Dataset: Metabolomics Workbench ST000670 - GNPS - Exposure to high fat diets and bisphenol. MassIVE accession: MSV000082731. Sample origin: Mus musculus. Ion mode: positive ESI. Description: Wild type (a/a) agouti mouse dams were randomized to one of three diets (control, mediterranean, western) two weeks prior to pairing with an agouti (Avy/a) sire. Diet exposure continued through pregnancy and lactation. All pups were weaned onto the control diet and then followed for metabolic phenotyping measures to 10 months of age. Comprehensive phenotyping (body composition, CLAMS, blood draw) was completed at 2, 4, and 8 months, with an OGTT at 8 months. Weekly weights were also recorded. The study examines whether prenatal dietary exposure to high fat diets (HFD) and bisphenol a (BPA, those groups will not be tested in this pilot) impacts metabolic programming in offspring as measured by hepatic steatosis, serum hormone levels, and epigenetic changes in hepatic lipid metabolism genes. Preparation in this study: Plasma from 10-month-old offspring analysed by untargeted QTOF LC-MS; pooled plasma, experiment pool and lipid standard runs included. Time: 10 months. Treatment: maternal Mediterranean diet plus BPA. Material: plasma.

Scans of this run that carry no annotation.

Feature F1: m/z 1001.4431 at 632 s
#mz	Rel. Int.
102.1270	98
653.5497	90
654.5510	91
906.7579	67
984.8137	51
988.4276	1000
1001.4371	453

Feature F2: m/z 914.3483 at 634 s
#mz	Rel. Int.
601.5179	100
609.8649	153
610.8727	173
611.8779	121
612.8848	65
615.5334	122
617.5488	118
905.7566	1000

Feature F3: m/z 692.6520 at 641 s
#mz	Rel. Int.
369.3521	464
370.3554	1000
371.3590	666

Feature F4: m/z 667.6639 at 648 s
#mz	Rel. Int.
161.1318	43
369.3509	859
370.3546	1000

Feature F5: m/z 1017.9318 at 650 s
#mz	Rel. Int.
369.3509	555
657.5809	101
659.5934	23
987.8383	35
1004.8612	542
1017.9353	1000

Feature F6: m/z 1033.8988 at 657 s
#mz	Rel. Int.
631.5629	63
651.5300	46
658.5815	43
659.5964	260
685.6094	60
707.5914	56
989.8522	79
1000.9194	49
1006.8737	1000
1016.8735	77
1033.8975	981

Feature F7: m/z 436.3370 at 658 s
#mz	Rel. Int.
149.0218	115
161.1303	40
381.3496	105
383.3314	807
383.3652	1000
391.2833	56
436.3409	130

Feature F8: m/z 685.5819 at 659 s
#mz	Rel. Int.
369.3520	81
381.3513	49
383.3671	1000
495.2669	53
579.5327	146
607.3812	48
663.4515	92
680.6338	277
685.5882	180

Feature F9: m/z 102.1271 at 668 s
#mz	Rel. Int.
58.0667	27
60.0468	253
60.0834	255
74.0975	17
102.1292	1000

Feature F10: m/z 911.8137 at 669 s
#mz	Rel. Int.
577.5175	337
605.5489	171
607.5615	331
633.5783	390
786.5983	449
906.7582	149
906.8441	1000
911.8012	584

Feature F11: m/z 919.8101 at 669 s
#mz	Rel. Int.
577.5194	91
605.5456	45
607.5618	74
633.5797	83
786.5969	114
906.8480	267
911.8007	479
919.8091	1000

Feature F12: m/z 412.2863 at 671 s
#mz	Rel. Int.
161.1315	48
383.3308	466
383.3664	1000
395.2625	121
412.2922	104
